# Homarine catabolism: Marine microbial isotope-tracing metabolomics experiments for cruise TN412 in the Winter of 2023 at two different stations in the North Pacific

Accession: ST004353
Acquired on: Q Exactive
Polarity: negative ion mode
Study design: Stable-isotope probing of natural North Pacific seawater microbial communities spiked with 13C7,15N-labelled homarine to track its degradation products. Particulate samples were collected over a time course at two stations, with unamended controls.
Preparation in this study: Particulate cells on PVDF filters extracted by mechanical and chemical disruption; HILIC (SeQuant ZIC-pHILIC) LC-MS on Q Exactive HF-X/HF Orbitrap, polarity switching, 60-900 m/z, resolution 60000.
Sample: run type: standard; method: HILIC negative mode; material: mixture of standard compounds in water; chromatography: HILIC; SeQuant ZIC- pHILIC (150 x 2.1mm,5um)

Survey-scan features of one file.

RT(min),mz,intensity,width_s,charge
22.90,166.062,3.5e4,14,-
22.92,274.919,1.1e5,62,-
22.92,157.086,4.4e4,19,-
22.92,208.953,4.2e4,5,-
22.93,226.924,7.2e4,19,-
22.93,138.019,5.0e4,9,-
22.93,226.918,4.9e4,16,-
22.93,115.003,3.5e4,17,-
22.95,207.931,5.9e4,15,-
22.98,196.934,1.3e5,18,-
22.98,314.923,5.1e4,9,-
22.98,192.975,4.7e4,10,-
22.98,246.914,4.5e4,76,-
22.98,226.891,3.2e4,7,-
23.00,136.961,1.4e5,52,-
23.01,61.036,7.2e4,37,-
23.01,78.958,3.9e4,10,-
23.01,134.071,2.9e4,7,-
23.01,91.039,2.8e4,8,-
23.03,96.996,9.3e4,15,-
23.03,206.937,4.9e4,7,-
23.03,274.931,4.7e4,21,-
23.03,84.027,2.9e4,7,-
23.04,117.928,5.0e4,26,-
23.04,146.024,4.1e4,15,-
23.04,165.019,3.1e4,8,-
23.06,141.001,1.1e5,36,-
23.06,172.062,4.6e4,10,-
23.06,102.027,4.6e4,21,-
23.08,268.933,7.4e4,57,-
23.08,214.951,7.1e4,43,-
23.08,283.630,4.9e4,37,-
23.08,220.944,4.5e4,5,-
23.09,177.942,6.3e4,60,-
23.09,148.025,5.1e4,51,-
23.11,61.998,1.2e5,66,-
23.11,76.987,5.0e4,18,-
23.11,237.915,4.6e4,11,-
23.11,211.279,4.4e4,19,-
23.11,314.923,4.3e4,9,-
23.12,194.929,3.3e4,19,-
23.14,173.945,8.4e4,13,-
23.14,186.078,6.0e4,11,-
23.14,186.941,4.1e4,21,-
23.15,228.940,1.6e5,53,-
23.17,177.935,6.8e4,30,-
23.17,194.924,6.2e4,35,-
23.17,288.907,4.8e4,23,-
23.18,207.925,9.3e4,49,-
23.18,156.948,5.3e4,45,-
23.20,61.027,8.6e4,18,-
23.20,148.112,5.0e4,62,-
23.20,208.953,4.0e4,17,-
23.21,272.942,8.4e4,43,-
23.21,175.950,6.7e4,31,-
23.21,212.132,6.2e4,322,-
23.21,61.010,4.4e4,7,-
23.23,190.943,9.2e4,7,-
23.23,157.051,9.0e4,19,-
23.23,155.045,5.6e4,8,-
23.23,143.070,4.6e4,17,-
23.25,96.969,1.2e5,73,-
23.26,74.993,1.9e5,62,-
23.26,252.955,6.7e4,67,-
23.26,234.933,4.9e4,12,-
23.26,112.998,3.2e4,19,-
23.28,175.956,6.7e4,37,-
23.28,165.077,3.2e4,7,-
23.29,140.965,5.3e4,15,-
23.29,212.017,5.2e4,34,-
23.29,134.972,4.6e4,21,-
23.29,174.965,4.5e4,21,-
23.31,212.975,7.8e4,67,-
23.31,212.963,7.6e4,51,-
23.31,99.044,3.9e4,7,-
23.32,122.987,4.3e4,29,-
23.32,122.967,3.6e4,14,-
23.34,148.961,4.2e4,6,-
23.34,194.057,3.7e4,5,-
23.34,76.990,3.1e4,5,-
23.35,112.003,4.0e4,7,-
23.37,212.876,3.7e4,6,-
23.38,196.940,1.1e5,37,-
23.38,222.915,3.6e4,10,-
23.40,214.081,1.6e5,10,-
23.40,238.892,3.3e4,8,-
23.40,218.923,3.1e4,13,-
23.40,135.044,2.2e4,6,-
23.42,246.914,6.0e4,18,-
23.42,314.923,3.5e4,7,-
23.43,178.975,5.1e4,25,-
23.43,236.921,3.9e4,7,-
23.43,117.928,3.6e4,13,-
23.43,198.078,3.3e4,8,-
23.43,234.945,3.3e4,10,-
23.45,152.983,1.3e5,65,-
23.46,142.040,3.4e4,7,-
23.46,116.034,3.0e4,7,-
23.48,226.924,6.3e4,13,-
23.48,237.124,4.7e4,10,-
